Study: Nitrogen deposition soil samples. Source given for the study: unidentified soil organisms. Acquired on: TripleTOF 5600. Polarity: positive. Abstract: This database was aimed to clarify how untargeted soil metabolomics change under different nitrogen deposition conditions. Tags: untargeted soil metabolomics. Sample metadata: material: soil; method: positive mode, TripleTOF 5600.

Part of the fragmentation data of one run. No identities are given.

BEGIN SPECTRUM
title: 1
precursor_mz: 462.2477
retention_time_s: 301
153.020/60
175.109/49
179.034/145
201.131/69
231.171/65
255.069/186
267.063/56
285.075/43
297.085/69
317.117/41
335.126/747
341.136/42
353.138/1000
354.141/54
409.201/173
445.284/48
END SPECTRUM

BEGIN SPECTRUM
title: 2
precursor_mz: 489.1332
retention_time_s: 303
131.051/59
219.108/76
350.108/193
351.106/145
351.127/96
352.217/48
372.137/99
386.134/152
389.133/203
399.098/206
399.130/613
399.151/437
416.097/315
417.118/420
443.129/1000
453.190/219
471.350/112
489.133/57
END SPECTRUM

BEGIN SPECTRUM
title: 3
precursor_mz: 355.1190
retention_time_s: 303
73.047/121
107.048/147
107.084/117
123.042/189
141.067/118
147.045/172
149.023/138
153.017/438
187.076/406
194.110/118
227.065/384
241.046/132
245.080/222
255.064/430
261.074/137
279.063/142
283.064/1000
285.067/120
295.053/680
295.066/97
337.103/727
355.124/721
END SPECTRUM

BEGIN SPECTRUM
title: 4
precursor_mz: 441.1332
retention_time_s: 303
295.219/74
299.025/63
307.075/70
321.083/83
322.099/59
346.105/49
348.118/173
349.123/376
397.147/1000
441.131/340
END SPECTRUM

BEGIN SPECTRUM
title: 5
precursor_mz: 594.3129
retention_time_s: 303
46.066/68
155.071/80
241.111/299
281.046/184
345.156/51
355.055/138
594.304/1000
594.322/468
END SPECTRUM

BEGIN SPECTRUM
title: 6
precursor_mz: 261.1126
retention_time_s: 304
89.038/135
91.053/844
99.042/114
117.031/47
119.049/172
133.070/66
147.045/156
175.037/1000
177.054/172
205.049/329
END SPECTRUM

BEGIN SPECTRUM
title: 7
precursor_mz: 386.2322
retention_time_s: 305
119.088/52
191.059/110
206.081/662
293.078/82
315.118/57
368.095/31
368.164/61
386.236/1000
END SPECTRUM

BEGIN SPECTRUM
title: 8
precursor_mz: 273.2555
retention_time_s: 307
46.069/1000
83.087/240
95.088/385
109.099/206
115.078/141
151.150/162
193.155/91
END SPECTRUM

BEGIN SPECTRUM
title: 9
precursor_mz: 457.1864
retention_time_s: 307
137.059/48
147.045/475
151.041/152
325.066/1000
325.083/149
411.209/335
439.172/519
END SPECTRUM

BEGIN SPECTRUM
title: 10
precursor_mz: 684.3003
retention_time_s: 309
73.047/81
147.065/253
153.057/329
177.059/51
207.033/164
221.082/396
267.008/559
281.051/64
324.988/274
341.003/140
341.041/211
353.131/1000
353.156/322
355.072/215
429.077/394
429.097/236
455.195/730
547.185/89
END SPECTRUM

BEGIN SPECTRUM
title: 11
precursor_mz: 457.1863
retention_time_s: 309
91.057/154
123.048/198
137.059/649
147.043/369
159.120/226
165.094/184
175.037/521
182.078/145
189.100/197
203.070/153
207.078/206
213.055/496
235.076/494
277.086/328
279.068/179
295.104/461
309.111/881
323.097/579
325.074/1000
355.120/540
421.237/147
457.184/459
END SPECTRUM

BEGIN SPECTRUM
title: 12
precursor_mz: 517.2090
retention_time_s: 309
91.052/99
151.083/190
165.057/66
167.071/134
177.056/344
180.080/277
181.048/939
193.045/72
205.091/148
207.065/781
208.066/75
233.070/316
239.089/400
261.074/83
301.143/449
309.138/273
369.127/397
383.106/304
387.138/153
415.135/1000
481.295/113
END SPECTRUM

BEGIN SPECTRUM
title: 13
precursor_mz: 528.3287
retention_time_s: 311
163.075/77
217.106/177
250.180/1000
327.186/218
END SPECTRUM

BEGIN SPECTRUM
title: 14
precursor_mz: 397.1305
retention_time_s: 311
79.057/88
119.050/72
121.064/73
137.053/78
143.088/79
167.065/182
171.080/260
173.062/196
174.063/98
185.060/68
189.090/91
191.072/69
201.058/70
247.120/52
294.080/171
307.116/58
308.103/87
323.125/89
341.137/975
368.124/95
369.134/1000
397.126/609
END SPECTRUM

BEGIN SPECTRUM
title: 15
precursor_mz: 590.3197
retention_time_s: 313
46.071/207
110.072/320
110.087/142
155.082/169
178.135/271
199.177/191
223.155/506
227.169/306
250.179/322
251.200/107
261.139/493
268.168/111
334.239/124
340.261/375
346.235/189
364.230/518
449.325/575
477.299/148
477.320/1000
505.310/305
562.410/523
590.311/988
END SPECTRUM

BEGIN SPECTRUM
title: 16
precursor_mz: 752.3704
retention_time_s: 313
69.038/29
155.069/104
345.160/52
517.228/48
717.371/19
752.370/1000
END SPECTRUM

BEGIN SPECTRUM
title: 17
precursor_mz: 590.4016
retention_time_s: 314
86.098/117
110.073/48
178.135/127
223.155/41
251.148/101
269.211/22
346.222/169
364.238/182
453.344/39
477.319/198
545.388/85
562.426/65
590.395/1000
END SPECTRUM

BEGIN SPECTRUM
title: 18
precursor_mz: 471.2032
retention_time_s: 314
86.094/41
163.040/95
165.049/115
175.043/79
201.129/42
203.100/169
217.085/88
221.119/265
245.080/279
411.151/332
435.183/495
453.186/949
471.203/1000
END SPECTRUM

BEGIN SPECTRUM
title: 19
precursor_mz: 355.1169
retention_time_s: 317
109.065/187
115.054/225
149.022/238
167.078/349
171.045/684
173.057/256
199.036/358
199.048/211
203.033/214
231.060/1000
241.050/766
243.064/674
267.002/294
269.046/515
275.199/199
275.208/296
292.221/307
293.208/462
297.126/309
299.057/363
325.105/564
355.117/929
END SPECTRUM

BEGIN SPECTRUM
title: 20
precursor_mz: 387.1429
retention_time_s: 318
105.072/302
121.067/326
149.023/152
171.044/245
177.018/270
179.034/375
200.046/309
215.075/503
231.068/427
241.052/339
245.078/293
269.041/255
271.053/437
271.076/154
275.161/155
287.053/159
297.108/242
299.058/538
318.109/223
325.119/169
342.109/173
355.113/1000
END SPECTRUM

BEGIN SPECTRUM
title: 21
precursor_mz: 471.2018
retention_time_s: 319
161.058/186
163.036/144
203.104/473
217.091/183
219.102/242
221.116/251
245.083/194
276.083/168
291.104/115
305.076/157
319.094/441
336.091/145
351.108/127
351.125/327
369.131/119
395.143/134
435.179/235
439.070/213
453.186/372
453.207/120
453.232/168
471.200/1000
END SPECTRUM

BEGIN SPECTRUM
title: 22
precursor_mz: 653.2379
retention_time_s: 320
69.036/78
155.069/127
156.074/52
173.080/26
241.109/29
242.109/24
251.055/27
259.118/41
260.122/48
291.140/29
313.067/45
351.131/53
377.188/36
387.087/28
443.110/24
464.225/65
550.237/40
550.272/70
635.131/29
636.268/65
636.295/111
653.236/1000
END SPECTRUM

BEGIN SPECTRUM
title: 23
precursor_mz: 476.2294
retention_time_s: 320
153.017/391
165.016/132
215.102/201
217.120/316
241.159/240
257.076/261
259.177/248
285.080/116
313.062/182
367.123/1000
369.132/805
369.150/461
382.124/235
383.139/201
385.126/520
391.116/203
395.185/256
405.151/207
405.188/276
423.187/686
441.185/180
441.269/144
END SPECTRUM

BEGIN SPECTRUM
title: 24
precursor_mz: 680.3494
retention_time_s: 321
46.068/51
155.070/47
161.061/48
229.127/14
259.116/30
273.128/16
294.244/113
313.063/100
313.078/17
327.140/34
336.255/52
369.103/54
369.141/235
680.351/1000
END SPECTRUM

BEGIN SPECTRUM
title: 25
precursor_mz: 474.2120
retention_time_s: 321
69.072/178
131.050/179
149.021/122
153.017/528
171.043/187
195.023/100
195.033/90
239.073/111
267.063/117
279.065/311
295.061/135
307.061/150
307.136/100
313.070/379
325.071/155
325.093/155
335.122/300
335.136/104
363.125/326
365.148/109
381.138/1000
411.172/145
END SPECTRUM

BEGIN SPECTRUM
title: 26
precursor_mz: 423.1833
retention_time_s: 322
123.044/63
142.078/102
143.086/68
153.016/490
157.065/178
157.105/107
173.096/355
185.094/192
187.113/78
195.031/119
197.096/418
199.074/80
213.094/330
215.106/414
229.154/86
237.129/87
306.095/199
321.115/51
331.095/78
349.117/159
367.113/1000
367.127/653
END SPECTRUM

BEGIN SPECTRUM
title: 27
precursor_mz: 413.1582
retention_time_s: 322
137.059/165
167.067/274
181.053/76
191.032/117
205.051/162
283.070/380
299.045/146
307.055/49
329.116/205
339.113/156
343.090/105
357.100/640
367.220/54
382.139/55
383.098/166
383.118/276
413.162/1000
END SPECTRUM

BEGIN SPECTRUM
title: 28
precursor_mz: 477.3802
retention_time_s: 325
80.052/703
90.089/64
102.127/1000
105.073/274
121.065/74
409.156/474
END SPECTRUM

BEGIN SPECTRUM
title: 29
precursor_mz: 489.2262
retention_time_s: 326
105.071/1000
119.050/121
121.067/42
249.113/131
489.225/92
END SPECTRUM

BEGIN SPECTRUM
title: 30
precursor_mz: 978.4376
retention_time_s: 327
93.071/41
105.070/590
121.065/373
129.055/72
147.066/87
263.093/52
265.105/43
267.124/361
281.098/80
338.132/49
339.134/83
369.162/72
387.180/1000
399.165/53
404.198/80
489.220/65
490.216/41
591.750/78
592.263/78
978.431/50
END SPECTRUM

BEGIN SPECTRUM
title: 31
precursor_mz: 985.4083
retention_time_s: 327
286.101/168
346.124/448
406.155/1000
406.657/248
409.166/40
599.237/651
599.738/150
792.826/56
END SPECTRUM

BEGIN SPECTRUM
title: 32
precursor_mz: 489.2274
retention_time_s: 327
105.071/1000
119.051/125
249.114/116
489.230/88
END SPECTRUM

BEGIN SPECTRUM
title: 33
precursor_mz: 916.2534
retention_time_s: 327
105.071/444
121.065/94
260.013/74
354.062/64
406.070/92
409.158/208
410.093/92
410.165/115
440.102/287
458.099/98
466.091/74
484.094/163
484.126/75
526.121/78
529.178/79
530.101/79
530.276/79
706.193/182
706.220/121
826.267/1000
826.296/229
826.309/361
END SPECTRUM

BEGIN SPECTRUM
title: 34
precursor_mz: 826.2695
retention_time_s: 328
260.011/290
290.034/478
320.038/361
338.046/371
357.109/170
380.055/547
387.177/861
406.062/249
410.072/455
410.171/545
439.245/188
440.088/848
440.178/235
440.217/330
441.121/189
458.105/240
500.114/477
526.129/206
544.165/523
662.175/231
706.207/775
826.264/1000
END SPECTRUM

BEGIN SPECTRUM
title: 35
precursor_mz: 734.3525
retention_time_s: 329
105.072/211
121.067/102
147.064/43
267.124/152
281.107/48
295.228/92
348.203/246
387.181/1000
388.193/169
404.208/165
409.157/115
425.126/132
717.306/115
734.357/58
END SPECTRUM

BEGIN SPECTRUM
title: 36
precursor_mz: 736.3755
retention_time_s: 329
105.071/142
121.063/41
267.125/90
349.191/52
350.228/1000
350.263/86
368.168/53
387.179/272
388.173/254
389.195/55
404.209/56
405.201/121
409.165/121
410.153/187
423.177/76
425.133/970
426.137/57
718.250/124
718.455/49
END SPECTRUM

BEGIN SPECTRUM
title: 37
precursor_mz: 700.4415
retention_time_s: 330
105.071/142
121.065/59
196.179/40
243.216/78
261.228/41
278.249/203
279.232/251
296.259/1000
314.272/108
387.176/113
683.325/56
END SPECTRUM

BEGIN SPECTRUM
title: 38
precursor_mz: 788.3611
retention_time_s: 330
105.067/101
121.062/73
267.125/175
279.230/55
287.094/56
296.261/57
329.105/479
385.158/1000
385.194/97
387.178/663
387.192/227
387.214/97
404.195/299
404.231/66
END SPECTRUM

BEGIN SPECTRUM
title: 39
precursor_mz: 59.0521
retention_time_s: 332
41.042/77
42.013/176
43.021/1000
59.049/51
END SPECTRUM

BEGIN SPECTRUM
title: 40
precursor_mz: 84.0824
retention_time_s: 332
41.043/152
42.037/1000
43.057/174
END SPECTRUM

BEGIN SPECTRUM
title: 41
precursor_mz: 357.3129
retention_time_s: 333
41.044/55
46.070/136
81.070/78
91.054/82
117.069/140
219.103/783
277.214/1000
294.228/148
294.241/148
295.230/247
END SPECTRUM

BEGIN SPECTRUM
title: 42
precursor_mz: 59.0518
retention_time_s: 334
42.012/157
43.021/1000
44.031/46
53.002/41
END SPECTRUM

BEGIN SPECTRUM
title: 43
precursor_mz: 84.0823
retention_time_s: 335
41.042/80
42.037/1000
43.058/178
68.054/43
END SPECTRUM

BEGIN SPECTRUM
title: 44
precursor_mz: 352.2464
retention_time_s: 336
145.103/114
153.069/78
197.061/44
224.047/188
225.050/283
253.046/250
265.041/102
265.054/358
266.054/612
280.031/158
281.047/211
282.049/158
294.042/81
296.064/487
352.242/1000
END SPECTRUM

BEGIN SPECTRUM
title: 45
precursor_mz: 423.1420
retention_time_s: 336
43.021/7
157.101/51
159.115/26
163.152/26
181.084/28
187.114/42
190.021/14
258.086/82
310.047/18
367.081/98
367.110/147
405.240/124
423.148/1000
END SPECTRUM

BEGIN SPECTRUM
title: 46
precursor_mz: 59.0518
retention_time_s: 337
41.042/111
42.015/116
43.021/1000
44.031/56
53.004/53
END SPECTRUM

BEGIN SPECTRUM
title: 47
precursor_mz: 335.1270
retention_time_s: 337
135.078/36
335.126/1000
END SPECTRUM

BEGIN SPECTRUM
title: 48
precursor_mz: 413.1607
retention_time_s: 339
164.041/206
167.078/104
173.052/159
179.068/54
297.116/208
300.075/139
315.076/393
315.094/214
339.073/296
345.096/187
370.149/77
395.147/1000
413.156/491
END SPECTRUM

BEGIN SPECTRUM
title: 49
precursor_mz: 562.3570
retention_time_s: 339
86.097/551
155.070/148
173.082/314
185.161/54
215.134/58
323.128/1000
323.140/143
458.261/425
545.257/418
562.363/377
END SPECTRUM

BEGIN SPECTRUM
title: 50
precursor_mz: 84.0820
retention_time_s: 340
41.042/262
42.037/1000
43.058/123
53.003/44
57.938/69
END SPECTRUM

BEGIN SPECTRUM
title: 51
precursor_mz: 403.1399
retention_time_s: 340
81.036/42
91.054/88
119.049/403
129.059/120
137.024/1000
157.107/62
167.039/72
179.031/98
235.094/516
267.127/155
END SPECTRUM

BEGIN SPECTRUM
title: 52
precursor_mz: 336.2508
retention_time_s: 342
336.128/251
336.248/1000
336.263/141
336.273/33
END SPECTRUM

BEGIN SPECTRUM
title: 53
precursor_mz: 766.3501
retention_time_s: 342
69.035/146
155.071/408
215.087/166
259.118/64
301.129/133
327.146/120
334.228/36
345.148/37
345.162/25
387.170/52
435.158/55
473.213/58
653.312/17
748.241/109
749.168/18
749.290/91
766.343/1000
END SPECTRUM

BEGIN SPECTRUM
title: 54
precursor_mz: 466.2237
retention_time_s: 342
80.051/1000
105.069/166
336.256/128
350.176/43
END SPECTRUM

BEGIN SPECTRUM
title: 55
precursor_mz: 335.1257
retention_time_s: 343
70.065/72
95.083/15
135.119/55
335.127/1000
END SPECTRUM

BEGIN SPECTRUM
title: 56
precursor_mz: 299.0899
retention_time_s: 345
68.996/185
77.037/26
109.062/62
111.043/63
123.040/198
161.061/76
177.051/317
181.069/120
267.069/510
283.048/300
283.065/450
284.065/200
299.091/1000
END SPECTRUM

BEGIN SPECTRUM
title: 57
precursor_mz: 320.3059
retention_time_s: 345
70.067/47
88.073/32
88.080/18
89.080/19
91.051/19
102.092/40
103.094/38
256.265/153
257.261/130
258.270/381
302.308/17
320.306/1000
END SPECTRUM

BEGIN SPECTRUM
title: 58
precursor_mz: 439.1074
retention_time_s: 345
271.071/49
297.073/84
305.014/174
323.026/97
325.044/53
332.040/41
337.035/102
361.072/62
363.117/64
378.072/122
383.047/78
393.099/1000
411.109/87
421.151/48
439.104/642
END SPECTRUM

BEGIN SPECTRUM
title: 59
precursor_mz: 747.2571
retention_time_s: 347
256.273/45
274.272/252
275.280/182
355.159/53
377.148/96
381.167/55
391.119/70
393.069/42
393.110/1000
393.154/119
393.213/42
701.319/84
747.260/290
END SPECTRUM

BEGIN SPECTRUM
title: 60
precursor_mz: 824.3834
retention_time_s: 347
69.036/131
155.069/388
173.082/90
241.106/218
259.119/102
274.274/133
291.144/55
327.145/102
345.157/191
377.177/80
431.192/163
463.210/188
499.233/69
517.225/97
549.244/60
603.244/88
635.270/52
721.332/129
764.219/66
806.295/58
807.358/126
824.388/1000
END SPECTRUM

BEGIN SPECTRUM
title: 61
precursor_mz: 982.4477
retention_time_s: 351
69.035/37
155.069/145
173.082/20
241.109/72
259.113/29
277.116/25
327.143/85
345.148/127
413.175/65
431.189/113
449.198/40
499.218/50
517.228/106
535.234/50
603.257/82
621.277/77
689.281/69
689.314/54
861.355/58
947.403/23
965.444/58
982.446/1000
END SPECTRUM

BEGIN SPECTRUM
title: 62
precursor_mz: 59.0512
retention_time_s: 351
41.044/128
42.014/160
43.021/1000
END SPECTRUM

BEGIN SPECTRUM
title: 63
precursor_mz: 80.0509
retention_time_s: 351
50.019/42
51.026/103
53.042/329
78.036/109
80.051/1000
END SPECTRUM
